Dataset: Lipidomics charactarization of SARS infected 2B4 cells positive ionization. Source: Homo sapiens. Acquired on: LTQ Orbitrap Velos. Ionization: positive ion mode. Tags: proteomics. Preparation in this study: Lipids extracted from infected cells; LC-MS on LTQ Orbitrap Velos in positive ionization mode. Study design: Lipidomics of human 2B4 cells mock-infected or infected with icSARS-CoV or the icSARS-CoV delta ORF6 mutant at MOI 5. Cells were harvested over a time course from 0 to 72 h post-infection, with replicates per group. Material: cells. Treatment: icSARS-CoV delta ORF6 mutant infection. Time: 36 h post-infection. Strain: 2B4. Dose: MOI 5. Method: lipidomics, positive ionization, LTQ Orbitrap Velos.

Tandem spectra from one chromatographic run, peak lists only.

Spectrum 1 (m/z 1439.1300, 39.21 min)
SMALL: 688.797, 719.735, 720.654, 721.646, 735.688, 746.693, 748.773, 818.749, 858.619, 889.781, 890.755, 1380.156
MEDIUM: 747.719
LARGE: 705.666, 706.649, 707.629, 732.601, 733.605, 734.644, 915.740, 916.713, 917.701

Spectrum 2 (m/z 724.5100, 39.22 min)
SMALL: 266.260, 267.240, 583.523, 648.430, 668.432
MEDIUM: 359.250, 360.256, 361.262, 706.549
LARGE: 364.250, 365.255, 366.240

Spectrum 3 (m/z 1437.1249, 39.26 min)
SMALL: 704.672, 719.664, 733.693, 835.746, 856.564, 888.710, 916.633, 1378.123
MEDIUM: 746.617
LARGE: 705.649, 732.594, 915.652

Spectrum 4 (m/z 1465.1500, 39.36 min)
SMALL: 719.673, 720.682, 721.718, 746.713, 747.650, 772.691, 774.700, 889.785, 916.728, 1406.129
MEDIUM: 705.628, 732.582, 733.666, 773.712, 941.688
LARGE: 706.615, 707.597, 758.607, 759.615, 760.607, 942.705, 943.674

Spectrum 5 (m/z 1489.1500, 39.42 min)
SMALL: 704.690, 706.573, 707.610, 719.702, 782.635, 783.612, 785.714, 887.712, 888.668, 908.584, 965.757, 966.810, 968.828, 1430.137
MEDIUM: 798.625
LARGE: 705.612, 784.605, 967.682

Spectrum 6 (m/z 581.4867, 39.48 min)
SMALL: 123.123, 135.143, 169.118, 185.146, 201.115, 225.239, 261.286, 265.239, 277.185, 285.268, 469.398, 479.534, 507.547, 526.274, 565.207, 572.457
MEDIUM: 267.183, 283.228, 489.485, 563.515
LARGE: 279.223, 525.344

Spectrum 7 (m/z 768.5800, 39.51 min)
SMALL: 184.999, 186.011, 585.522, 599.551, 625.562, 628.564, 709.533, 750.539, 751.502
MEDIUM: 626.557
LARGE: 184.006, 627.553

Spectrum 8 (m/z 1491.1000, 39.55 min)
SMALL: 799.766, 915.699, 916.706, 942.736
MEDIUM: 705.625, 707.647, 746.650, 747.598, 772.575, 773.665, 967.749, 1432.159
LARGE: 706.577, 732.565, 733.552, 758.578, 759.590, 784.600, 785.597, 786.671, 968.701, 969.667

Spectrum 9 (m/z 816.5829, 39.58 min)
SMALL: 185.012, 506.461, 605.604, 630.693, 756.554, 757.603, 758.613, 798.672
MEDIUM: 550.346, 631.632, 675.605
LARGE: 184.020

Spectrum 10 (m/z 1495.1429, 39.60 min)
SMALL: 687.611, 704.609, 719.687, 734.617, 735.700, 736.672, 737.718, 758.686, 759.617, 760.741, 761.693, 762.733, 791.336, 804.656, 888.732, 893.736, 974.589, 975.740, 1436.165
LARGE: 705.614, 790.608, 973.674

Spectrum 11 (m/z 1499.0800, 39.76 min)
MEDIUM: 691.550, 714.432, 715.719, 717.665, 782.728, 785.671, 809.652, 965.766, 1440.146
LARGE: 707.539, 732.662, 733.612, 740.614, 741.557, 758.625, 759.675, 766.581, 767.561, 791.731, 792.714, 793.675, 808.757

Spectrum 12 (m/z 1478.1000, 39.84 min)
SMALL: 718.682, 759.634, 760.641, 773.637, 843.763, 903.780, 915.648, 929.721, 941.703, 1419.141
MEDIUM: 734.652, 772.677
LARGE: 720.604, 732.610, 746.620, 758.622

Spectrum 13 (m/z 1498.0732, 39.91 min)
MEDIUM: 707.581, 708.543, 716.601, 754.569, 758.607, 782.688, 784.612, 790.680, 793.657, 822.758, 974.715, 975.755, 976.784, 1439.156
LARGE: 690.521, 706.654, 732.669, 740.626, 766.707, 791.603, 792.643, 808.705

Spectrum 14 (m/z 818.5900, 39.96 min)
SMALL: 185.997, 506.403, 507.417, 550.315, 552.330, 677.549, 747.580, 759.507, 800.751, 801.548
MEDIUM: 184.989, 551.343, 633.609
LARGE: 183.998

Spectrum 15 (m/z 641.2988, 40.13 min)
SMALL: 249.231, 283.268, 341.224, 355.375, 529.434, 567.400, 584.407, 622.940, 624.819
MEDIUM: 339.989
LARGE: 267.243, 585.439, 624.200

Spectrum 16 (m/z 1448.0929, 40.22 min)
SMALL: 450.459, 746.583, 759.516, 775.792, 843.817, 873.634, 941.644, 1389.071
MEDIUM: 704.581, 716.575, 732.546, 772.708
LARGE: 690.584, 758.603

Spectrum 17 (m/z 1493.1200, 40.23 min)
SMALL: 703.679, 720.665, 721.654, 732.742, 733.673, 734.664, 735.690, 748.521, 758.675, 759.561, 772.753, 773.688, 774.719, 786.651, 831.750, 929.705, 930.722, 1434.145
MEDIUM: 760.617, 761.651
LARGE: 746.593, 747.612

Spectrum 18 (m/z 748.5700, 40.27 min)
SMALL: 361.236, 362.244, 385.266, 390.905, 607.561, 624.508
MEDIUM: 185.008, 185.995, 359.242, 364.252, 388.263, 730.535
LARGE: 184.008, 390.260

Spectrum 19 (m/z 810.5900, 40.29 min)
SMALL: 186.024, 528.265, 625.499, 669.613
MEDIUM: 185.003
LARGE: 184.014

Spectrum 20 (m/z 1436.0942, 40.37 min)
SMALL: 720.656, 732.609, 747.675, 775.679, 831.704, 870.687, 873.604, 916.761, 1377.140
MEDIUM: 704.580, 716.570, 760.611, 929.654
LARGE: 690.581, 746.591

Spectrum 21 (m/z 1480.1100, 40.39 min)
SMALL: 735.579, 773.658, 774.663, 917.675, 930.676
MEDIUM: 720.622, 722.663, 758.605, 761.663, 762.691, 1421.120
LARGE: 690.580, 721.598, 732.604, 733.600, 734.591, 746.634, 747.641, 748.585, 759.611, 760.612, 790.581

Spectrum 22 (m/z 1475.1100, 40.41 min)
SMALL: 730.579, 731.679, 773.687, 786.402, 874.725, 941.682, 967.722
MEDIUM: 704.596, 705.600, 716.566, 717.557, 772.663, 798.585, 799.728, 968.682, 1416.084
LARGE: 690.553, 691.554, 758.563, 759.571, 784.596, 785.591

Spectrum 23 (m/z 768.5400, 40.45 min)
SMALL: 184.965, 585.536, 628.174
MEDIUM: 184.019, 625.591, 626.629, 709.510
LARGE: 627.547

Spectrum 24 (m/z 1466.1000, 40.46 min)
SMALL: 706.626, 707.618, 708.661, 718.636, 719.614, 721.526, 732.608, 733.619, 747.589, 748.648, 749.599, 758.656, 759.701, 761.666, 903.602, 929.662, 943.778, 1407.067
MEDIUM: 734.578, 760.639
LARGE: 720.582, 746.607

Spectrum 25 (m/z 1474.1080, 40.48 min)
SMALL: 691.596, 692.586, 728.624, 730.641, 732.575, 742.595, 746.645, 772.647, 782.660, 783.734, 785.481, 873.652, 899.756, 941.601, 1415.131
MEDIUM: 704.603, 716.577, 798.633, 967.727
LARGE: 690.571, 758.616, 784.639

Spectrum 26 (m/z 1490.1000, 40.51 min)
SMALL: 705.617, 717.579, 718.605, 720.669, 743.674, 744.596, 759.643, 773.671, 798.641, 817.802, 915.655, 941.690, 1431.065
MEDIUM: 706.579, 746.670, 772.615, 785.626, 967.678, 968.729
LARGE: 732.561, 758.602, 784.609

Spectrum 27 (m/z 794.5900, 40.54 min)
SMALL: 185.994, 611.612, 651.596, 652.567, 654.219
MEDIUM: 185.005, 653.583, 735.520
LARGE: 184.016

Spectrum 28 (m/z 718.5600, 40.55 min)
SMALL: 186.027, 477.355, 478.360, 575.548, 576.534, 700.552
MEDIUM: 185.019, 577.528
LARGE: 184.020

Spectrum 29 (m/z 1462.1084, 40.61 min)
SMALL: 703.570, 704.672, 717.869, 720.610, 732.681, 742.614, 747.235, 758.655, 759.724, 786.725, 873.680, 899.633, 929.767, 942.661, 955.818, 1403.046
MEDIUM: 690.561, 730.666, 760.617
LARGE: 716.591, 746.601, 772.623

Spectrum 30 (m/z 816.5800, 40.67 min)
SMALL: 184.928, 506.357, 631.627, 674.557, 757.568, 772.505, 773.614
MEDIUM: 550.355, 675.547, 756.557
LARGE: 184.024

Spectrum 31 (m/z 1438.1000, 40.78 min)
SMALL: 704.727, 705.657, 716.693, 717.666, 720.684, 721.679, 761.681, 875.669, 915.654, 916.686, 1379.150
MEDIUM: 690.584, 691.574, 706.614, 718.615, 732.548, 747.618, 748.673, 760.620, 929.662
LARGE: 692.607, 746.627

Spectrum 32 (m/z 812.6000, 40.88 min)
SMALL: 186.023, 207.956, 523.406, 529.359, 605.608, 671.544, 725.526, 769.526, 794.766
MEDIUM: 185.023, 627.585, 753.525
LARGE: 184.029

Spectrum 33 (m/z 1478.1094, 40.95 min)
SMALL: 705.673, 707.676, 718.644, 719.641, 759.733, 915.695, 929.691, 955.709
MEDIUM: 692.562, 693.581, 694.686, 706.624, 720.670, 758.719, 760.604, 772.649, 784.671, 785.713, 786.737, 1419.117
LARGE: 732.575, 746.590

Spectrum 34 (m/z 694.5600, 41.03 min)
SMALL: 637.467, 676.456, 677.507
MEDIUM: 186.014, 638.446
LARGE: 184.002, 185.005

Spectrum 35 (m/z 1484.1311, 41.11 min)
SMALL: 690.668, 731.706, 732.671, 780.649, 781.749, 793.712, 794.691, 875.716, 901.710, 949.786
MEDIUM: 706.727, 716.588, 717.595, 767.633, 768.709, 806.692, 975.723, 1425.194
LARGE: 692.592, 718.617, 766.629, 792.651

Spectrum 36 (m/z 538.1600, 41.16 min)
SMALL: 282.053, 504.194, 505.795
MEDIUM: 281.049, 283.058, 520.080
LARGE: 505.139, 521.160

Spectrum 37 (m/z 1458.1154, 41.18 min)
SMALL: 690.583, 691.595, 693.854, 716.643, 742.656, 767.582, 768.577, 777.756, 851.755, 875.703, 1399.224
MEDIUM: 706.636, 780.660, 949.700
LARGE: 692.628, 766.628

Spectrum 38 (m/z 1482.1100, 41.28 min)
SMALL: 476.398, 526.352, 692.611, 704.621, 717.225, 767.846, 790.596, 806.645, 851.693, 899.549, 949.635, 975.665, 1423.112
MEDIUM: 690.586, 730.667, 780.714, 792.708
LARGE: 716.565, 766.623

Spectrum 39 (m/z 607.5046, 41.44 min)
SMALL: 135.004, 149.117, 199.061, 209.056, 211.113, 221.179, 225.111, 261.254, 265.173, 267.261, 277.236, 281.256, 291.136, 293.168, 309.289, 311.200, 533.610, 552.415, 589.499
MEDIUM: 495.304
LARGE: 279.231, 551.352

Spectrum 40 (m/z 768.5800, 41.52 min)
SMALL: 186.027, 481.425, 482.441, 526.349, 527.375, 528.345, 585.602, 625.617, 626.552, 709.531
MEDIUM: 185.026, 627.565
LARGE: 184.030

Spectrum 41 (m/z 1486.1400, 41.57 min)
MEDIUM: 694.671, 732.614, 733.714, 734.639, 744.868, 769.643, 780.721, 781.705, 782.656, 792.671, 808.695, 1427.224
LARGE: 692.599, 693.564, 718.617, 719.667, 720.649, 766.602, 767.571, 768.562, 793.665, 794.635

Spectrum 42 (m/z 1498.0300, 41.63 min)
SMALL: 692.581, 704.784, 718.637, 720.665, 730.617, 767.718, 777.586, 806.702, 808.650, 915.642, 949.744, 976.715
MEDIUM: 706.567, 716.646, 746.606, 780.677, 782.696, 793.748, 1439.151
LARGE: 732.646, 766.609, 792.662

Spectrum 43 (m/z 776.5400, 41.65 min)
SMALL: 184.025, 292.256, 293.326, 392.879, 509.318, 510.343, 577.612, 591.585, 607.526, 757.564
MEDIUM: 385.267, 387.282, 635.560, 758.583
LARGE: 386.274, 390.278, 391.273, 392.245

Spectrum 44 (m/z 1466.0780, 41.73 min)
MEDIUM: 692.591, 693.712, 694.696, 706.674, 707.677, 733.608, 748.624, 759.768, 760.654, 761.688, 762.700, 772.707, 773.685, 774.683, 1407.115
LARGE: 718.641, 719.624, 720.622, 732.619, 734.647, 746.651, 747.651

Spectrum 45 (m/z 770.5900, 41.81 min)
SMALL: 186.045, 386.228, 407.296, 487.256, 505.197, 710.549, 711.526, 728.225, 752.517
MEDIUM: 185.035, 629.523, 647.537
LARGE: 184.040, 727.489

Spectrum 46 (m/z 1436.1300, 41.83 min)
SMALL: 690.686, 693.658, 694.678, 704.690, 716.644, 717.645, 720.639, 730.728, 733.647, 743.633, 746.675, 803.786, 842.684, 901.710, 1377.194
MEDIUM: 692.589, 719.616, 732.628, 744.710
LARGE: 718.634

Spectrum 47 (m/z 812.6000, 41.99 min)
SMALL: 186.014, 208.005, 341.302, 605.586, 613.547, 628.376, 671.563, 714.636, 725.524, 753.556, 769.476, 794.644, 795.808
MEDIUM: 185.019
LARGE: 184.024, 627.580

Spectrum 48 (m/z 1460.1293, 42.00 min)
SMALL: 693.561, 694.613, 706.635, 717.721, 743.608, 758.706, 767.659, 769.669, 782.741, 875.653, 901.692, 951.730
MEDIUM: 716.613, 732.658, 744.588, 756.670, 925.707, 1401.233
LARGE: 692.573, 718.596, 742.588, 768.621

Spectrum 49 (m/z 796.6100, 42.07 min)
SMALL: 186.003, 412.334, 655.541, 673.518, 736.506, 737.503
MEDIUM: 184.988, 753.508
LARGE: 184.013

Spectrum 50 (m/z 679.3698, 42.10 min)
SMALL: 184.963, 209.198, 340.375, 356.993, 511.296, 533.616, 538.490, 555.542, 619.540, 622.488, 624.200, 660.850
MEDIUM: 183.989, 305.281, 321.974, 567.340
LARGE: 323.273, 623.399, 662.250

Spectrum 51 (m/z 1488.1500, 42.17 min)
SMALL: 732.711, 796.708, 903.756, 952.730, 953.678
MEDIUM: 716.679, 733.596, 734.598, 742.675, 744.656, 746.615, 772.713, 782.735, 783.669, 784.659, 1429.187
LARGE: 718.599, 719.592, 720.584, 768.657, 769.623, 770.660

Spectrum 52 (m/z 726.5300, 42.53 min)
SMALL: 266.333, 267.265, 585.526, 667.522, 707.967
MEDIUM: 361.277, 362.275, 363.282
LARGE: 364.265, 365.252, 366.266, 708.586

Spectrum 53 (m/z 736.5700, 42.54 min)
SMALL: 376.265, 497.443, 718.564
MEDIUM: 184.996, 186.006, 359.255, 378.258
LARGE: 184.011

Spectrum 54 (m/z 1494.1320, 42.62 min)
SMALL: 732.610, 733.607, 735.587, 761.600, 762.609, 819.702, 845.661, 917.657, 943.664, 1435.114
MEDIUM: 748.604, 774.620
LARGE: 734.594, 760.612

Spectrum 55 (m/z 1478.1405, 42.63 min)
SMALL: 717.622, 719.696, 735.597, 736.647, 742.739, 743.630, 745.596, 748.691, 758.675, 759.686, 761.667, 762.659, 901.677, 917.759, 1419.130
MEDIUM: 732.606, 734.590, 744.615, 774.626, 943.674
LARGE: 718.599, 760.622

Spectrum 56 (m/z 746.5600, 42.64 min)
SMALL: 185.998, 386.220, 481.238, 605.507, 623.546
MEDIUM: 185.000
LARGE: 184.021, 703.498

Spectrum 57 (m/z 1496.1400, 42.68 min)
SMALL: 750.635, 763.740, 774.688, 846.785, 847.857, 917.775, 918.728, 919.810, 943.732, 944.703, 945.678
MEDIUM: 748.647, 749.704, 775.630, 776.646, 1437.152
LARGE: 734.624, 735.625, 736.634, 760.661, 761.640, 762.640

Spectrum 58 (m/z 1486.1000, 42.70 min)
SMALL: 717.815, 719.547, 720.676, 758.758, 767.768, 769.792, 770.738, 795.737, 808.824, 853.850, 875.741, 901.775, 1427.223
MEDIUM: 692.586, 732.718, 742.683, 744.716, 782.631, 794.679, 951.753
LARGE: 718.625, 768.635

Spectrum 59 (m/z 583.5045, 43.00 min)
SMALL: 135.060, 157.102, 185.163, 201.133, 261.252, 267.175, 271.236, 281.244, 287.218, 297.311, 425.485, 471.438, 509.514, 547.505
MEDIUM: 203.157, 269.187, 277.325, 285.223, 491.499, 527.371, 565.539
LARGE: 279.252

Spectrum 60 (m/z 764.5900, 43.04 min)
SMALL: 188.071, 378.294, 404.249, 498.433, 499.381, 609.558, 623.594, 705.508, 721.533, 746.559
MEDIUM: 187.020
LARGE: 184.017, 185.020, 186.022

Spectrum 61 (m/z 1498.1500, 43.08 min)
SMALL: 752.615, 919.629, 920.674, 945.829, 946.725
MEDIUM: 734.631, 738.604, 749.654, 750.741, 751.742, 760.657, 764.631, 775.635, 776.683, 777.621, 1439.167
LARGE: 735.622, 736.627, 737.633, 761.655, 762.646, 763.643

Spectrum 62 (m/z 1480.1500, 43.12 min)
SMALL: 749.652, 774.632, 776.713, 903.691, 943.699
MEDIUM: 733.650, 734.603, 735.625, 736.679, 744.574, 745.624, 746.668, 775.614, 944.682, 945.737, 1421.134
LARGE: 718.601, 719.607, 720.619, 760.611, 761.615, 762.623

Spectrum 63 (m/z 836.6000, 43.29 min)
SMALL: 186.008
MEDIUM: 184.985, 651.576
LARGE: 184.009
